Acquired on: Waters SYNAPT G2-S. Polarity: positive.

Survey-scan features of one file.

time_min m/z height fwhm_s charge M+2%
0.40 188.6477 3.0e3 7 - -
0.40 301.1395 2.8e3 9 - -
0.40 332.9631 2.8e3 7 - -
0.40 223.1292 2.4e3 9 - -
0.40 348.2727 2.3e3 14 - -
0.40 403.9688 2.3e3 8 - -
0.40 640.5821 1.9e3 12 - -
0.40 253.1407 1.9e3 10 - -
0.40 352.1913 1.9e3 10 - -
0.40 694.6277 1.8e3 10 - -
0.40 350.3390 1.8e3 6 - -
0.40 130.9585 1.8e3 16 - -
0.40 181.1009 1.6e3 8 - -
0.40 374.3006 1.6e3 9 - -
0.40 378.9666 1.6e3 7 - -
0.40 154.9749 1.4e3 8 - -
0.40 132.9554 1.3e3 7 - -
0.40 133.1012 1.3e3 27 - -
0.41 663.4491 1.2e4 15 1 12
0.41 685.4311 8.8e3 13 1 -
0.41 607.3860 3.4e3 15 1 -
0.41 299.2930 3.1e3 5 - -
0.41 668.6125 2.5e3 14 - -
0.41 411.0786 2.4e3 14 - -
0.41 311.1644 2.1e3 16 - -
0.41 321.2408 1.6e3 20 - -
0.41 124.9654 1.3e3 12 - -
0.41 429.2938 1.3e3 10 - -
0.41 341.3045 1.3e3 17 - -
0.41 349.2726 1.2e3 14 - -
0.41 209.1145 1.1e3 8 - -
0.43 296.1970 1.6e3 23 - -
0.43 323.1812 1.1e3 17 - -
0.43 147.1166 1.0e3 16 - -
0.45 701.4045 5.8e3 15 1 -
0.45 196.0010 1.7e3 11 - -
0.45 371.7158 1.6e3 5 - -
0.45 549.4850 1.4e3 6 - -
0.45 689.5275 1.3e3 29 - -
0.45 407.1746 1.2e3 7 - -
